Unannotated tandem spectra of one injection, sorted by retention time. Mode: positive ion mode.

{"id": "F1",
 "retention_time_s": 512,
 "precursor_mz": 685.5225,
 "peaks": [[115.0748, 11], [117.0896, 6], [133.0654, 6], [175.1323, 11], [189.1320, 6], [233.1750, 13], [261.2211, 100], [303.2685, 13], [309.2056, 10], [319.2628, 56], [320.2706, 29], [377.2961, 14], [493.3828, 9], [685.5182, 23]]}

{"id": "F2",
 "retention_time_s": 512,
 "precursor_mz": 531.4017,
 "peaks": [[97.0634, 29], [97.0984, 18], [115.0757, 23], [115.1109, 100], [117.0916, 63], [173.1544, 49], [174.1544, 24], [175.1327, 57], [176.1365, 36], [233.1725, 21], [251.2002, 21], [291.2173, 28], [349.2702, 32], [529.5071, 19]]}

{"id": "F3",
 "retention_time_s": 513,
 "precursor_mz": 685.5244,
 "peaks": [[117.0882, 11], [135.0805, 11], [163.1117, 8], [175.1279, 9], [193.1208, 7], [194.1267, 8], [233.1664, 8], [251.1653, 9], [261.2196, 100], [301.2504, 14], [309.2072, 16], [319.2631, 47], [493.3927, 9], [682.4291, 9]]}

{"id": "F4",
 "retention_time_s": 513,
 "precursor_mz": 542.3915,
 "peaks": [[115.1113, 33], [140.0689, 16], [173.1526, 100], [174.1565, 20], [186.1189, 22], [214.1556, 17], [231.1963, 29], [233.1692, 16], [233.1934, 21], [243.1728, 16], [245.0421, 14], [329.2943, 15], [429.2688, 16], [503.3527, 21]]}

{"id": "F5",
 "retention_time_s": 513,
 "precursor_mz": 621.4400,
 "peaks": [[99.0784, 14], [117.0919, 21], [157.1227, 100], [175.1320, 35], [215.1669, 33], [235.1593, 30], [264.1779, 24], [267.9476, 14], [288.9395, 14], [331.2517, 27], [429.2786, 33], [471.2595, 14], [585.3936, 16], [619.4526, 18]]}

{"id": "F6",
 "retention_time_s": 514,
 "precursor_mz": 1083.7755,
 "peaks": [[215.0923, 5], [244.0992, 5], [268.0314, 5], [316.0157, 5], [379.1276, 5], [627.4777, 5], [650.0868, 6], [655.5620, 7], [659.4706, 6], [726.4990, 6], [735.4000, 6], [869.1104, 8], [984.0924, 6], [1083.7729, 100]]}

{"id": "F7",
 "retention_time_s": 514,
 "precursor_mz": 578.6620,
 "peaks": [[115.0706, 5], [133.0851, 7], [155.1770, 7], [241.0087, 5], [249.1767, 5], [298.3554, 7], [323.2139, 4], [326.3745, 13], [371.1719, 6], [416.7167, 4], [530.3715, 5], [573.6704, 7], [576.0487, 7], [578.6583, 100]]}

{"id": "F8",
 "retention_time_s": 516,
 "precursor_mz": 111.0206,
 "peaks": [[95.0875, 100], [111.0215, 25]]}

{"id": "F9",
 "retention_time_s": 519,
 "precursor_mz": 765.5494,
 "peaks": [[175.0072, 3], [233.9645, 3], [256.1189, 3], [282.2788, 3], [487.3265, 4], [490.7055, 3], [503.3116, 3], [509.3515, 3], [535.3579, 3], [720.9059, 3], [761.5945, 3], [762.5840, 7], [763.5385, 5], [765.5502, 100]]}

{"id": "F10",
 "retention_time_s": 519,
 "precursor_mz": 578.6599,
 "peaks": [[97.0606, 9], [98.9822, 7], [115.1150, 8], [118.0920, 7], [173.1506, 7], [228.1182, 11], [254.8108, 6], [313.1953, 6], [387.2147, 6], [408.9703, 6], [415.2773, 7], [485.9596, 6], [543.3947, 6], [578.6576, 100]]}

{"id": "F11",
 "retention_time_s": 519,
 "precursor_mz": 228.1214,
 "peaks": [[97.0945, 12], [228.1182, 100]]}

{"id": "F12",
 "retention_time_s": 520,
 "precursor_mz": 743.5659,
 "peaks": [[133.0880, 18], [157.0997, 20], [175.1339, 35], [193.1188, 24], [229.0019, 17], [244.1564, 27], [261.2192, 100], [262.2244, 21], [273.2051, 19], [319.2594, 60], [359.2316, 18], [429.2719, 18], [563.3651, 25], [603.5401, 17]]}

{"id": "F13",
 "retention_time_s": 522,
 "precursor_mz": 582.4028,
 "peaks": [[173.1582, 2], [272.1977, 2], [289.2413, 2], [326.3755, 2], [410.8437, 2], [468.7137, 2], [543.3951, 2], [572.4181, 2], [574.3378, 2], [579.6576, 4], [579.9257, 2], [580.4285, 3], [580.6661, 7], [582.4027, 100]]}

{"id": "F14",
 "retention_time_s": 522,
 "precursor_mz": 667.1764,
 "peaks": [[131.1058, 7], [149.0501, 7], [224.1640, 8], [228.1303, 9], [355.0673, 31], [357.0640, 15], [373.2927, 7], [429.0898, 100], [430.0916, 36], [431.0752, 9], [445.1233, 7], [582.4147, 12], [582.8989, 10], [664.6225, 8]]}

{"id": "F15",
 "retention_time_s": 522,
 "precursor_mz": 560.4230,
 "peaks": [[115.1103, 93], [117.0876, 68], [118.0938, 12], [173.1534, 84], [175.1313, 100], [176.1330, 14], [189.1500, 10], [228.1239, 18], [233.1762, 19], [234.1770, 13], [245.9053, 10], [291.2124, 11], [296.0582, 10], [407.2959, 11]]}

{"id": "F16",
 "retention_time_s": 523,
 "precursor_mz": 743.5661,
 "peaks": [[85.1009, 18], [193.1262, 19], [219.1265, 16], [261.2194, 100], [262.2273, 33], [280.9596, 14], [303.2677, 27], [319.2611, 42], [467.3344, 14], [493.3971, 17], [580.5575, 16], [661.4459, 30], [662.4400, 15], [743.5697, 53]]}

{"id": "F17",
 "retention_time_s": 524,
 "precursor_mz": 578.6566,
 "peaks": [[99.0046, 6], [115.1108, 5], [116.1126, 6], [223.9380, 6], [227.1933, 5], [228.1172, 7], [253.8823, 6], [259.2569, 7], [301.2188, 7], [373.1426, 7], [382.2087, 5], [447.2846, 6], [521.4088, 5], [578.6586, 100]]}

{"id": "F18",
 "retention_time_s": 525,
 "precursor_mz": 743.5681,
 "peaks": [[107.0857, 21], [115.0798, 32], [193.1255, 42], [228.1206, 38], [261.2214, 100], [303.2702, 31], [319.2614, 65], [330.9881, 22], [341.2899, 26], [367.2896, 28], [377.3180, 36], [563.3613, 24], [661.4438, 45], [743.5588, 23]]}

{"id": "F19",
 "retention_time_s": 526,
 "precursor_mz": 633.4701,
 "peaks": [[166.0804, 12], [205.0205, 10], [214.2621, 14], [221.1520, 8], [228.1209, 13], [247.1866, 9], [310.0309, 8], [329.1895, 9], [384.2751, 8], [449.2585, 9], [536.3448, 10], [584.1051, 8], [630.4738, 9], [633.4648, 100]]}

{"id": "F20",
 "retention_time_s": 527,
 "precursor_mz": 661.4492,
 "peaks": [[157.1225, 4], [228.1151, 8], [235.1624, 6], [283.2747, 5], [291.2128, 5], [309.2180, 5], [322.2113, 6], [389.0009, 5], [428.3351, 4], [429.2814, 8], [487.3183, 5], [511.4283, 5], [658.9738, 7], [661.4532, 100]]}

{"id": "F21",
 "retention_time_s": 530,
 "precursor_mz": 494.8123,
 "peaks": [[103.0706, 32], [150.0672, 29], [247.8081, 35], [259.1291, 28], [275.8050, 43], [299.8165, 30], [318.8158, 37], [336.7959, 31], [397.7850, 37], [405.2430, 27], [459.2898, 32], [461.3988, 24], [489.8035, 100], [492.3932, 31]]}

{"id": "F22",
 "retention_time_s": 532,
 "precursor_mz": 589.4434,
 "peaks": [[115.0747, 22], [115.1119, 36], [117.0915, 100], [160.1428, 13], [173.1550, 69], [174.1427, 16], [175.1339, 53], [233.1734, 58], [251.1815, 13], [349.2554, 29], [394.3975, 22], [407.2986, 21], [465.3443, 16], [587.5471, 29]]}

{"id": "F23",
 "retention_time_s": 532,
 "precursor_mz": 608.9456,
 "peaks": [[109.0612, 24], [115.1136, 49], [173.1524, 43], [231.1896, 31], [243.1714, 28], [272.1978, 26], [371.1062, 23], [550.6245, 33], [551.6288, 57], [600.4329, 25], [605.3753, 29], [606.3770, 23], [606.6819, 100], [608.9432, 47]]}

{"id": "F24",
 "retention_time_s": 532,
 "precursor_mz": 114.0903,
 "peaks": [[113.0726, 31], [114.0275, 21], [114.0896, 100], [114.1160, 5]]}

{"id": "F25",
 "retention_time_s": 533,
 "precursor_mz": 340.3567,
 "peaks": [[102.0885, 3], [128.1104, 3], [149.1279, 4], [178.0827, 3], [209.1955, 4], [227.8110, 1], [230.1582, 2], [300.0300, 1], [319.1065, 2], [325.2760, 3], [338.3403, 16], [340.3573, 100]]}

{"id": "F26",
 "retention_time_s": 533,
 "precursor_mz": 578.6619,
 "peaks": [[101.0762, 6], [198.9061, 5], [208.0891, 6], [228.1221, 5], [275.2759, 4], [298.3458, 12], [326.3750, 12], [351.1994, 4], [376.0163, 5], [408.0925, 4], [538.5293, 4], [539.4188, 4], [573.9231, 4], [578.6619, 100]]}

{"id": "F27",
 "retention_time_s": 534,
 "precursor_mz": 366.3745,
 "peaks": [[80.9474, 5], [115.0905, 5], [125.0989, 6], [128.1063, 7], [164.8697, 6], [213.2019, 6], [228.1210, 18], [268.2686, 5], [322.0207, 5], [325.3323, 5], [343.0730, 5], [349.3485, 20], [350.3517, 9], [366.3699, 100]]}

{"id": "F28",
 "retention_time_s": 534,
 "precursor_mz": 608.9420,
 "peaks": [[228.1175, 37], [243.1745, 21], [258.1925, 20], [295.2162, 22], [301.2275, 35], [327.7704, 27], [330.7535, 19], [359.7499, 25], [362.0093, 20], [388.7899, 29], [550.5563, 17], [550.6329, 39], [600.9650, 17], [606.6890, 100]]}

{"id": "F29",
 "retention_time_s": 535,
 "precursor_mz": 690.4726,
 "peaks": [[99.0807, 3], [117.0922, 3], [122.1020, 3], [157.1292, 3], [255.1549, 3], [283.2603, 4], [313.1872, 4], [444.1353, 3], [521.3687, 3], [603.4491, 3], [687.4213, 4], [688.4810, 4], [688.5250, 4], [690.4700, 100]]}

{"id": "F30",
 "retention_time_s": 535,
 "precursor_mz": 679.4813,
 "peaks": [[99.0799, 57], [117.0885, 30], [157.1200, 100], [175.1315, 39], [206.1386, 23], [215.1636, 31], [233.1729, 28], [235.1572, 16], [255.1543, 13], [264.1782, 33], [293.2087, 13], [389.2884, 13], [429.2764, 23], [545.3637, 20]]}

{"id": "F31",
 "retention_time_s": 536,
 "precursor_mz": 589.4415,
 "peaks": [[115.0751, 31], [115.1142, 42], [116.1096, 39], [117.0894, 58], [152.0973, 27], [158.0887, 32], [173.1523, 100], [175.1295, 100], [177.1490, 26], [206.1428, 39], [209.9834, 32], [231.1964, 64], [291.2693, 36], [587.5388, 63]]}

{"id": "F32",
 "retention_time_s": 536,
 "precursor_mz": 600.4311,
 "peaks": [[81.0284, 43], [101.0991, 26], [115.1113, 48], [165.1090, 25], [173.1526, 100], [174.1561, 47], [175.1299, 43], [179.0004, 29], [185.1294, 33], [226.1010, 26], [228.1102, 33], [231.1937, 37], [244.1596, 34], [429.2758, 35]]}

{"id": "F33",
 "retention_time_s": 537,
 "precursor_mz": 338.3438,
 "peaks": [[97.1000, 69], [140.0640, 91], [163.1416, 70], [170.1525, 74], [238.8461, 61], [254.8654, 53], [265.1145, 100], [270.9673, 53], [293.2790, 69], [295.2227, 98], [298.0431, 54], [303.2959, 58], [318.9950, 66], [321.3232, 66]]}

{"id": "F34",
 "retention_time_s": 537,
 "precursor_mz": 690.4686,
 "peaks": [[117.0888, 3], [180.8697, 5], [247.1706, 4], [289.2201, 3], [291.2180, 4], [354.2406, 3], [392.1851, 3], [485.2574, 4], [653.6896, 4], [679.4791, 4], [687.9858, 5], [688.4948, 6], [688.9500, 3], [690.4686, 100]]}

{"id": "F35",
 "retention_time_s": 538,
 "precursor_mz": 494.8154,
 "peaks": [[208.8798, 25], [225.1185, 20], [228.1200, 24], [229.1255, 20], [229.8116, 22], [255.1384, 23], [274.7834, 17], [278.1334, 19], [318.7956, 35], [336.7988, 20], [381.7946, 24], [471.8017, 22], [475.3938, 27], [489.8019, 100]]}

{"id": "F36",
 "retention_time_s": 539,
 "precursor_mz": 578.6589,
 "peaks": [[101.0766, 5], [205.1423, 7], [239.0098, 5], [298.2433, 7], [298.3442, 5], [324.3591, 5], [327.3756, 5], [362.2234, 8], [407.9951, 5], [410.0026, 9], [411.2044, 6], [496.9285, 6], [535.5219, 5], [578.6569, 100]]}

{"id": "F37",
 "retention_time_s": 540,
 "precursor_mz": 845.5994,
 "peaks": [[115.0888, 9], [277.1286, 9], [291.2202, 7], [332.9947, 7], [427.2112, 7], [447.7241, 8], [448.9818, 8], [550.6287, 6], [586.7159, 7], [680.4769, 6], [808.0192, 15], [812.8476, 8], [815.5651, 11], [845.5944, 100]]}

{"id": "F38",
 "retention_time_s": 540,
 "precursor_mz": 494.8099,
 "peaks": [[155.0181, 59], [172.8868, 45], [188.9013, 50], [273.8026, 45], [278.7968, 64], [316.8015, 72], [348.9839, 46], [379.8028, 100], [408.7888, 72], [415.8178, 54], [457.3218, 48], [475.3940, 57], [489.8082, 75], [492.4135, 45]]}

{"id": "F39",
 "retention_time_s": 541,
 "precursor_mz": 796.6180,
 "peaks": [[101.0942, 7], [117.0876, 13], [227.1995, 100], [228.2002, 33], [233.1725, 8], [234.1799, 12], [244.0915, 7], [245.1113, 7], [271.2254, 9], [425.3124, 10], [599.9715, 9], [748.0145, 10], [767.0120, 8], [796.6080, 31]]}

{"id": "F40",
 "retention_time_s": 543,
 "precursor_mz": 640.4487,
 "peaks": [[173.1520, 5], [174.1553, 2], [228.1172, 3], [231.1972, 5], [233.1685, 3], [301.7292, 3], [543.3824, 3], [583.9145, 2], [598.2146, 3], [602.4846, 2], [617.4293, 3], [637.9492, 4], [638.4825, 3], [640.4459, 100]]}

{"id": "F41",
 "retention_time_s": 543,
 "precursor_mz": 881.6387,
 "peaks": [[125.0766, 5], [147.1080, 4], [163.1371, 4], [319.2627, 3], [329.1908, 7], [367.3357, 4], [397.3113, 5], [438.3286, 4], [534.4539, 4], [640.1442, 4], [795.5427, 5], [878.6786, 5], [879.6212, 5], [881.6324, 100]]}

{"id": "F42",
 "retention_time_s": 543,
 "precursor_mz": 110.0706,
 "peaks": [[99.5094, 60], [110.0699, 100]]}

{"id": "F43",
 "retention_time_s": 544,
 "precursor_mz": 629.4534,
 "peaks": [[115.1096, 85], [117.0887, 48], [173.1519, 100], [175.1300, 37], [214.1559, 41], [231.1927, 42], [232.1982, 17], [233.1726, 38], [243.1694, 18], [289.2397, 18], [347.2770, 22], [369.2503, 29], [371.2431, 22], [429.2746, 18]]}

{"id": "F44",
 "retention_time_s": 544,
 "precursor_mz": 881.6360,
 "peaks": [[133.0797, 4], [176.0021, 4], [213.1071, 4], [461.2902, 4], [579.0527, 4], [609.0302, 4], [633.4165, 3], [639.9305, 5], [688.3273, 3], [719.4670, 5], [871.5463, 4], [879.6252, 6], [880.1021, 7], [881.6290, 100]]}

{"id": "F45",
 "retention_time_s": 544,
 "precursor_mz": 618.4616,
 "peaks": [[115.0747, 18], [115.1122, 51], [117.0891, 100], [118.0925, 18], [160.1153, 20], [173.1508, 95], [174.1828, 12], [175.1331, 36], [203.1593, 16], [233.1736, 65], [255.2630, 14], [407.2950, 29], [460.1583, 13], [614.1354, 15]]}

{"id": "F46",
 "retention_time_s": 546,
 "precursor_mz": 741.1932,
 "peaks": [[239.0956, 20], [281.0493, 40], [282.0479, 28], [285.0097, 17], [299.0627, 100], [300.0616, 42], [326.9708, 24], [341.0161, 26], [359.0278, 29], [415.0352, 23], [429.0884, 57], [503.1081, 55], [504.1074, 42], [505.1052, 18]]}

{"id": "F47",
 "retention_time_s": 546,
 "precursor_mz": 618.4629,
 "peaks": [[101.0911, 16], [115.1123, 56], [117.0905, 35], [173.1537, 100], [175.1303, 81], [176.1343, 12], [228.1214, 9], [231.1593, 11], [233.1730, 51], [291.2513, 9], [350.2715, 13], [465.3398, 11], [601.4297, 9], [615.5689, 10]]}

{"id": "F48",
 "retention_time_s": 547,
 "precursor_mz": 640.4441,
 "peaks": [[101.0884, 3], [173.1493, 5], [190.8979, 4], [247.0481, 4], [271.1649, 4], [289.2691, 3], [313.1939, 3], [350.1901, 5], [553.3019, 4], [563.9214, 3], [583.9837, 3], [619.4307, 3], [624.7684, 3], [640.4404, 100]]}

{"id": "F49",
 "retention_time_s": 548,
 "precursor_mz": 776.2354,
 "peaks": [[113.0596, 42], [166.0605, 30], [223.0671, 31], [248.9843, 28], [266.9976, 28], [299.0614, 30], [355.0683, 78], [357.0608, 34], [371.1011, 100], [445.1147, 90], [559.5134, 30], [694.0019, 49], [743.1982, 34], [776.2271, 28]]}

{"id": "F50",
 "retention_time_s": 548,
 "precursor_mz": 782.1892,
 "peaks": [[101.0584, 37], [176.1369, 28], [255.1644, 31], [273.2046, 22], [299.0733, 25], [342.2047, 25], [373.0951, 19], [389.1113, 20], [404.3381, 19], [431.0757, 23], [434.9903, 36], [628.3990, 26], [779.5597, 28], [782.1790, 100]]}

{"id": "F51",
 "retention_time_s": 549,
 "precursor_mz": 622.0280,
 "peaks": [[99.0787, 12], [117.0876, 9], [131.0409, 7], [153.0959, 8], [159.1462, 7], [175.1358, 11], [228.1209, 17], [272.9789, 10], [276.1182, 8], [398.2976, 7], [540.0095, 8], [541.0677, 7], [552.5186, 13], [622.0235, 100]]}

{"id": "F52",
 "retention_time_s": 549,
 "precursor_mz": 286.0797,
 "peaks": [[128.9620, 30], [206.8736, 29], [210.8822, 19], [215.8854, 38], [220.8673, 20], [228.1218, 100], [231.1071, 25], [243.8654, 26], [260.1571, 32], [261.8941, 44], [263.8861, 20], [270.0513, 24], [284.1264, 27], [284.2886, 16]]}

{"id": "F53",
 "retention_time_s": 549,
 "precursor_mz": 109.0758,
 "peaks": [[85.9439, 24], [109.0765, 100]]}

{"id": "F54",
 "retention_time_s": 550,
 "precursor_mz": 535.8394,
 "peaks": [[167.0152, 15], [215.7818, 16], [228.1203, 34], [273.7902, 18], [274.8018, 17], [282.2764, 100], [316.7950, 20], [318.7910, 28], [319.8021, 15], [363.7877, 40], [408.7886, 27], [453.7825, 22], [471.7892, 19], [489.8037, 93]]}

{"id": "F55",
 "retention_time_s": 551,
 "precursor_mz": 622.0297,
 "peaks": [[228.1200, 27], [229.1348, 9], [245.9047, 9], [269.9309, 9], [291.9056, 10], [310.3111, 9], [331.9538, 10], [349.9670, 8], [413.9866, 11], [425.2811, 11], [449.3528, 8], [477.9842, 12], [620.5171, 8], [622.0262, 100]]}

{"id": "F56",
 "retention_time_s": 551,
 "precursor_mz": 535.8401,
 "peaks": [[262.8610, 19], [274.8017, 26], [282.2784, 61], [283.2972, 18], [299.3085, 28], [318.7976, 31], [363.7934, 31], [381.8136, 19], [382.8034, 15], [408.7931, 42], [426.7991, 32], [453.7847, 32], [471.7985, 58], [489.8073, 100]]}

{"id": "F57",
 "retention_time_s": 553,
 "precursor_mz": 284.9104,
 "peaks": [[138.1325, 36], [206.1140, 19], [217.8798, 30], [228.1185, 100], [228.8891, 17], [239.1236, 24], [243.8822, 20], [261.8972, 28], [263.8979, 18], [268.0857, 17], [279.9034, 28], [281.9066, 21], [283.1441, 35], [283.2640, 18]]}

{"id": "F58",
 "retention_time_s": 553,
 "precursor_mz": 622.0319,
 "peaks": [[162.9676, 11], [190.8966, 11], [197.2261, 12], [206.1374, 13], [227.9236, 11], [228.1276, 18], [229.9271, 10], [247.9132, 9], [287.9535, 10], [309.9461, 10], [349.9568, 12], [362.3533, 14], [558.0117, 9], [622.0294, 100]]}

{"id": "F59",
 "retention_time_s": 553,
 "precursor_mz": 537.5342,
 "peaks": [[126.9946, 21], [274.8022, 34], [281.2968, 22], [282.2818, 92], [283.2861, 29], [318.7936, 36], [365.1734, 25], [408.7800, 23], [453.7818, 34], [471.7928, 27], [489.8102, 92], [490.8074, 20], [512.8382, 23], [537.5268, 100]]}

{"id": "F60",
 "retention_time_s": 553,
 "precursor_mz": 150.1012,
 "peaks": [[110.0626, 75], [110.0819, 100], [119.0871, 77], [132.0526, 68], [150.0995, 59]]}

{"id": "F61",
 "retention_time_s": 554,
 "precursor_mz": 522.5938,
 "peaks": [[223.0637, 3], [228.1246, 7], [229.1235, 3], [241.0755, 4], [250.0626, 4], [260.0511, 4], [268.2990, 4], [270.3175, 7], [297.1984, 5], [372.3406, 5], [485.3169, 3], [499.7239, 4], [520.5786, 5], [522.5923, 100]]}

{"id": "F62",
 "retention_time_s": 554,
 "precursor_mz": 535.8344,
 "peaks": [[228.1261, 26], [229.7959, 28], [273.7964, 39], [274.8019, 31], [282.2764, 96], [318.7896, 100], [363.7878, 70], [408.7857, 48], [451.7978, 40], [453.7843, 28], [471.7954, 27], [487.8073, 56], [489.7989, 51], [490.7992, 37]]}

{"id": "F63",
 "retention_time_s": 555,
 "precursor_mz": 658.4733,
 "peaks": [[115.1115, 67], [117.0869, 62], [158.1139, 22], [160.1383, 20], [173.1528, 100], [174.1571, 21], [214.1569, 64], [228.1176, 46], [231.1954, 57], [233.1710, 38], [291.2132, 24], [371.2357, 39], [387.2668, 24], [429.2810, 54]]}

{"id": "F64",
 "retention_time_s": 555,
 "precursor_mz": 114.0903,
 "peaks": [[114.0521, 26], [114.0918, 100], [114.1297, 25], [114.4853, 7]]}

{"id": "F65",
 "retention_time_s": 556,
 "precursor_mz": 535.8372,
 "peaks": [[172.8584, 20], [228.1245, 24], [273.7952, 21], [282.2790, 100], [283.2903, 20], [318.7993, 19], [363.7870, 18], [381.7901, 22], [453.7955, 23], [471.7932, 15], [472.7875, 14], [487.8087, 21], [489.7998, 46], [490.7949, 14]]}

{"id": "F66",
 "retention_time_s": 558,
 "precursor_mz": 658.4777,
 "peaks": [[99.0848, 37], [115.1102, 75], [173.1333, 40], [173.1547, 100], [175.1299, 45], [214.1579, 33], [228.1187, 48], [231.1930, 33], [233.1898, 38], [243.1772, 35], [261.2115, 34], [291.2163, 65], [347.2806, 39], [429.2758, 47]]}

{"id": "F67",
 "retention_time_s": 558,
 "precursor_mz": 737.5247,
 "peaks": [[81.0317, 26], [99.0785, 53], [101.0967, 28], [111.0504, 17], [157.1202, 100], [175.1332, 23], [215.1584, 25], [233.1731, 21], [235.1576, 33], [264.1857, 21], [273.2028, 25], [393.2230, 17], [429.2863, 35], [735.6481, 26]]}

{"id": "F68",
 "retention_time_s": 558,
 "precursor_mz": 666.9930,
 "peaks": [[115.1075, 56], [116.0758, 84], [173.1456, 66], [198.0395, 59], [283.2581, 79], [298.1201, 71], [330.2402, 100], [354.9790, 58], [359.2629, 98], [450.9472, 81], [563.3535, 61], [641.0353, 72], [664.5134, 92], [664.6834, 56]]}

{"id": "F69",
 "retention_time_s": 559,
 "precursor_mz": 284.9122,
 "peaks": [[124.0844, 18], [138.1658, 19], [138.9051, 17], [169.0464, 19], [215.8624, 16], [220.8686, 20], [228.1174, 92], [230.8951, 18], [243.8829, 26], [244.8698, 17], [247.2338, 19], [261.8908, 100], [263.8945, 22], [283.1699, 23]]}

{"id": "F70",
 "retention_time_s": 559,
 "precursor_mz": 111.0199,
 "peaks": [[110.0215, 39], [110.0713, 100], [111.0474, 16], [111.0636, 33], [111.1020, 35]]}

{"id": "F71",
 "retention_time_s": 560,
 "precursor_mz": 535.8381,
 "peaks": [[244.8104, 34], [274.8020, 51], [282.2766, 86], [290.7907, 34], [318.7981, 49], [337.8094, 29], [363.7833, 31], [379.7946, 28], [381.8084, 30], [426.7979, 32], [453.7856, 40], [471.7932, 53], [489.8009, 100], [512.8290, 86]]}

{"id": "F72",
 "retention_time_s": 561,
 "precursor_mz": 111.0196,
 "peaks": [[102.9399, 100]]}

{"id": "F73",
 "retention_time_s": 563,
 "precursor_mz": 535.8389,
 "peaks": [[273.8011, 28], [274.8005, 48], [282.2783, 65], [291.8211, 19], [299.2988, 30], [318.7880, 19], [336.8027, 25], [408.7852, 20], [471.7932, 21], [489.8016, 100], [489.8691, 20], [505.8265, 19], [507.7948, 24], [533.2122, 22]]}

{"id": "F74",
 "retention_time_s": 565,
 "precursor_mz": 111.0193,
 "peaks": [[83.9931, 100]]}

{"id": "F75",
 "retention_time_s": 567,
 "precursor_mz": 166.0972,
 "peaks": [[124.0868, 100], [166.0954, 86]]}

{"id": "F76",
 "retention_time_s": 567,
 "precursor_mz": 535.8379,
 "peaks": [[98.9869, 17], [257.7850, 14], [274.8071, 30], [282.2754, 37], [318.7931, 16], [363.7867, 45], [408.7863, 27], [453.7827, 25], [471.7895, 26], [487.8090, 17], [489.8051, 100], [490.8171, 17], [507.8147, 14], [511.8387, 15]]}

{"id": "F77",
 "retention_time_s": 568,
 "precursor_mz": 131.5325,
 "peaks": [[111.0199, 100], [112.0148, 19], [115.9611, 16], [117.9579, 21], [121.0250, 13], [124.9659, 39]]}

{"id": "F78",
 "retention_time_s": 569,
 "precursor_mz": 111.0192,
 "peaks": [[90.5057, 76], [99.5164, 100]]}

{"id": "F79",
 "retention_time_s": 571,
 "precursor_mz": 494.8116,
 "peaks": [[82.9880, 31], [163.0929, 31], [228.1263, 55], [245.7969, 35], [246.8109, 31], [273.7977, 33], [274.8018, 40], [336.8075, 65], [337.8157, 37], [369.2903, 36], [408.8044, 54], [479.1314, 30], [489.8049, 100], [491.8019, 32]]}

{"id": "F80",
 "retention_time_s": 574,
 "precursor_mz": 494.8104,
 "peaks": [[228.1185, 47], [235.8127, 20], [262.8625, 25], [264.8058, 20], [268.2864, 24], [280.8737, 23], [318.7914, 52], [336.8042, 36], [408.7884, 23], [454.8296, 27], [457.2866, 20], [471.8019, 52], [487.8152, 36], [489.8038, 100]]}

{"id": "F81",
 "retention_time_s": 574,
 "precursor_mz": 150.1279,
 "peaks": [[109.1013, 21], [150.1264, 100]]}

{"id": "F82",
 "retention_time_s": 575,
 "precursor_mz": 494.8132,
 "peaks": [[216.8011, 32], [228.1315, 26], [243.8727, 26], [250.1896, 28], [274.8012, 45], [278.8123, 25], [280.8665, 27], [288.0801, 37], [290.8072, 38], [318.7911, 41], [363.7864, 33], [408.7767, 34], [471.8013, 47], [489.8059, 100]]}

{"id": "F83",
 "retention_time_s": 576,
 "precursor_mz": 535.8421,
 "peaks": [[273.7917, 20], [282.2839, 77], [318.7917, 46], [361.7949, 23], [379.7892, 21], [395.8181, 19], [408.7844, 59], [426.8022, 31], [451.7947, 29], [453.7863, 30], [471.7953, 30], [489.8049, 100], [490.8204, 19], [512.8239, 22]]}

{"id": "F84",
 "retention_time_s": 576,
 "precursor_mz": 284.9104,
 "peaks": [[97.0998, 18], [110.0959, 19], [116.9710, 15], [192.8660, 22], [215.8851, 46], [228.1209, 100], [233.8961, 20], [243.8831, 55], [243.9098, 21], [245.0203, 19], [256.8852, 24], [261.8896, 73], [267.1973, 19], [279.9048, 31]]}

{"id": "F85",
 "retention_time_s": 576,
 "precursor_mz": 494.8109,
 "peaks": [[184.2084, 25], [228.1198, 26], [246.8114, 27], [274.7982, 39], [287.0785, 30], [290.7993, 35], [307.3062, 29], [318.7921, 38], [361.8033, 24], [379.7954, 27], [471.8123, 33], [475.3831, 26], [487.8141, 29], [489.8124, 100]]}

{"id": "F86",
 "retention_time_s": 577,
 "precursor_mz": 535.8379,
 "peaks": [[246.8090, 31], [282.2725, 62], [290.8014, 43], [318.7914, 100], [364.7897, 27], [381.7977, 55], [408.7896, 27], [426.8002, 28], [453.7856, 37], [487.8094, 31], [488.8051, 28], [489.8031, 82], [491.8139, 29], [512.8264, 26]]}

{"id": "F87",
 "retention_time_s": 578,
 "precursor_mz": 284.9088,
 "peaks": [[202.9590, 26], [212.8777, 30], [215.8846, 29], [228.1168, 100], [235.9007, 31], [243.8797, 54], [244.8964, 35], [245.8849, 39], [259.8953, 30], [261.9044, 34], [263.8865, 91], [279.9093, 85], [279.9772, 27], [281.9029, 45]]}

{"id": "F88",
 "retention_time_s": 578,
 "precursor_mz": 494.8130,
 "peaks": [[213.0308, 22], [260.0508, 34], [265.1863, 21], [288.8007, 24], [289.7922, 60], [318.7867, 79], [318.8117, 37], [319.7980, 46], [332.8240, 23], [354.8079, 22], [381.8096, 44], [430.8110, 34], [487.7734, 26], [489.8034, 100]]}

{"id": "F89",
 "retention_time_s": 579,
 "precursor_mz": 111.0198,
 "peaks": [[88.9994, 100], [107.0115, 81], [111.0219, 96]]}

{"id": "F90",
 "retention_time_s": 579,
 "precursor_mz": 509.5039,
 "peaks": [[82.9903, 24], [127.1436, 16], [183.2094, 30], [254.2466, 48], [265.1780, 16], [281.2936, 14], [282.2787, 58], [283.2821, 13], [299.3157, 20], [310.3086, 15], [311.3096, 17], [469.3784, 48], [489.8120, 15], [509.5054, 100]]}

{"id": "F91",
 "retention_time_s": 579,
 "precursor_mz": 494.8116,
 "peaks": [[189.9707, 45], [229.7969, 39], [260.7787, 39], [271.1948, 38], [288.0869, 37], [308.8067, 50], [319.7883, 37], [337.8070, 67], [363.7836, 48], [381.8013, 37], [410.7976, 45], [425.8070, 54], [489.8152, 100], [493.0067, 44]]}

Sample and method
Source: Homo sapiens
Mass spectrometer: maXis
Preparation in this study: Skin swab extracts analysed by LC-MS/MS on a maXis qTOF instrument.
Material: skin swab extract
Study: skin swabs
Keywords: skin swabs, lesions
